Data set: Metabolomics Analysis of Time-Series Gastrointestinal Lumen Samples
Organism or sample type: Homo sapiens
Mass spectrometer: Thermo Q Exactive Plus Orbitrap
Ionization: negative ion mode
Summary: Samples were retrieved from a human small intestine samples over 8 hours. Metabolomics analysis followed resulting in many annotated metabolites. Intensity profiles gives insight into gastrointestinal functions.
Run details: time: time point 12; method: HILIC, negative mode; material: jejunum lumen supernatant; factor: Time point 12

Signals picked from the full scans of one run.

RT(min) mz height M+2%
5.25 583.1108 1.0e5 -
5.25 61.9868 1.3e5 -
5.26 65.0129 2.3e5 -
5.26 261.6298 1.1e5 -
5.27 524.2670 5.3e5 5
5.27 112.9840 3.1e5 -
5.28 132.8662 6.2e5 -
5.28 169.8325 2.4e5 -
5.28 162.8375 2.2e5 -
5.28 167.8352 2.2e5 -
5.28 171.8300 1.3e5 -
5.28 195.8095 1.1e5 -
5.28 315.1261 2.0e5 -
5.28 225.0582 9.9e4 -
5.30 255.1236 1.5e5 -
5.30 134.8930 1.1e5 -
5.30 96.9585 8.0e4 -
5.31 511.7607 3.5e5 -
5.31 256.6273 2.2e5 -
5.31 128.3173 1.2e5 -
5.31 128.0665 4.2e5 -
5.31 515.2665 4.2e5 -
5.31 65.0129 2.2e5 -
5.31 128.0696 2.0e5 -
5.31 512.0624 1.4e5 -
5.31 768.9047 8.8e4 -
5.32 254.6219 5.6e5 -
5.32 512.0536 1.7e5 -
5.32 512.4692 1.3e5 -
5.32 512.4912 8.7e4 -
5.32 89.0228 5.6e5 -
5.33 534.2490 1.5e5 -
5.33 75.0072 1.3e5 -
5.33 561.3778 1.8e5 -
5.33 160.8404 2.1e5 -
5.33 554.2776 7.7e4 -
5.34 169.8324 2.0e5 -
5.34 197.8066 1.7e5 -
5.34 195.8095 1.4e5 -
5.34 171.8300 1.0e5 -
5.34 257.8181 8.8e4 -
5.34 623.3782 8.8e4 -
5.35 132.8662 5.9e5 -
5.35 277.0951 1.4e5 -
5.35 124.5718 1.0e5 -
5.35 615.3670 8.7e4 -
5.35 100.9320 4.8e5 -
5.35 390.2384 1.3e5 -
5.36 464.3009 7.8e4 -
5.36 203.1586 2.6e5 -
5.36 331.1751 1.1e5 -
5.37 112.9840 3.0e5 -
5.37 155.0334 8.4e4 -
5.38 516.2919 8.6e4 -
5.38 597.4105 8.0e4 -
5.38 87.0071 1.0e5 -
5.38 475.2891 7.6e4 -
5.38 225.0685 5.1e5 -
5.39 449.2531 6.2e5 4
5.39 65.0129 2.1e5 -
5.41 112.9840 2.8e5 -
5.41 506.3106 2.4e5 -
5.41 462.3212 1.4e5 -
5.41 474.2844 9.4e4 -
5.41 511.3007 9.1e4 -
5.41 134.8635 4.6e5 -
5.41 191.0183 1.5e5 -
5.41 225.5701 1.2e5 -
5.41 497.2752 9.1e4 -
5.41 236.0553 8.9e4 -
5.42 251.0775 3.0e5 -
5.43 115.9191 1.6e5 -
5.43 568.3293 9.8e4 -
5.44 612.3289 6.2e5 11
5.44 195.0860 2.9e5 -
5.44 508.2358 1.5e5 -
5.44 509.3100 3.0e5 -
5.44 647.3785 2.1e5 9
5.44 297.1179 1.5e5 -
5.44 65.3702 7.7e4 -
5.45 132.8662 6.1e5 -
5.45 351.0921 1.6e5 -
5.45 232.0581 2.1e5 -
5.45 140.9845 7.5e4 -
5.46 191.0547 9.6e4 -
5.46 590.3449 5.3e5 -
5.46 116.9269 1.6e5 -
5.46 586.3133 3.5e5 -
5.46 165.0753 1.3e5 -
5.46 510.2877 1.3e5 -
5.46 62.9274 9.4e4 -
5.46 510.3130 9.0e4 -
5.46 275.1127 7.9e4 -
5.48 161.0440 8.2e4 -
5.48 497.2898 7.7e4 -
5.48 169.8324 9.1e4 -
5.48 167.8352 7.7e4 -
5.48 587.3172 1.3e5 -
5.48 538.2832 8.8e4 -
5.49 100.9320 4.9e5 -
5.49 62.7035 9.9e4 -
5.49 181.0703 1.0e5 -
5.49 598.2134 7.6e4 -
5.50 562.3150 1.4e5 -
5.50 259.5795 8.5e4 -
5.50 495.2338 1.7e5 -
5.51 503.2927 1.5e5 -
5.52 246.0738 3.8e5 -
5.52 495.2409 2.0e5 -
5.53 466.2605 1.3e5 -
5.53 125.0733 2.6e5 -
5.53 125.0708 2.4e5 -
5.53 331.0123 1.5e5 -
5.53 125.0759 1.1e5 -
5.53 500.1314 8.8e4 -
5.54 480.2771 4.8e5 -
5.54 225.0685 2.6e5 -
5.54 304.2073 2.5e5 -
5.54 495.2341 1.8e5 -
5.56 286.6210 2.8e5 -
5.56 538.3139 2.0e5 -
5.56 65.0129 2.0e5 -
5.56 588.3293 5.8e5 -
5.56 590.3442 1.6e5 -
5.56 63.1514 7.8e4 -
5.57 739.2608 1.0e5 -
5.57 116.9269 9.3e4 -
5.57 283.6426 9.2e4 -
5.58 164.0562 2.6e5 -
5.58 187.9404 1.8e5 -
5.58 62.9274 1.5e5 -
5.58 144.9218 1.3e5 -
5.58 611.3693 1.0e5 -
5.58 132.8662 4.7e5 -
5.58 586.3133 2.2e5 -
5.59 294.6264 1.5e5 -
5.59 248.0951 1.3e5 -
5.59 512.2981 1.0e5 -
5.59 588.2664 8.4e4 -
5.60 62.7035 1.4e5 -
5.60 552.3287 1.2e5 -
5.61 540.0993 1.9e5 -
5.61 328.1608 1.6e5 -
5.61 540.5453 9.6e4 -
5.61 60.0377 4.3e5 -
5.61 135.0854 2.3e5 -
5.62 135.0820 4.9e5 -
5.62 60.1482 4.4e5 -
5.62 463.2339 3.3e5 -
5.62 562.3133 2.4e5 -
5.62 530.3007 1.9e5 31
5.62 135.3329 1.4e5 -
5.62 540.5707 1.0e5 -
5.62 308.6341 7.6e4 -
5.63 484.2723 3.8e5 -
5.63 356.2543 1.7e5 -
5.63 514.1365 1.4e5 -
5.63 478.3153 9.9e4 -
5.63 492.3310 8.0e4 -
5.64 527.2793 2.0e5 -
5.64 300.6365 1.1e5 -
5.65 559.3289 5.0e5 -
5.65 61.9261 3.7e5 -
5.65 139.0822 3.7e5 -
5.65 465.3035 1.9e5 -
5.65 139.0857 1.8e5 -
5.65 556.0895 1.5e5 -
5.65 139.3330 1.2e5 -
5.65 556.5814 9.4e4 -
5.66 476.2764 1.3e5 -
5.66 69.9029 2.6e5 -
5.66 512.2670 1.7e5 -
5.66 69.9041 1.4e5 -
5.66 70.0283 8.3e4 -
5.67 100.9320 3.9e5 -
5.67 647.3782 1.9e5 -
5.67 504.2699 1.6e5 -
5.67 324.0219 1.3e5 -
5.67 144.9219 1.1e5 -
5.67 167.8352 7.7e4 -
5.69 243.0435 5.2e5 5
5.70 252.5716 3.1e5 -
5.70 232.0582 1.8e5 -
5.70 506.1508 1.4e5 -
5.70 524.2671 1.3e5 -
5.70 278.6054 2.1e5 -
5.70 447.2586 1.6e5 12
5.70 61.9868 1.5e5 -
5.71 154.0355 5.1e5 -
5.71 112.9840 2.8e5 -
5.71 313.1314 9.6e4 -
5.71 115.0133 7.5e4 -
5.71 115.9191 1.5e5 -
5.71 436.2819 1.5e5 -
5.71 595.3843 1.3e5 -
5.71 87.0072 7.5e4 -
5.72 447.2376 1.1e5 -
5.72 201.0252 9.5e4 -
5.72 245.5637 1.4e5 -
5.72 492.1351 8.4e4 -
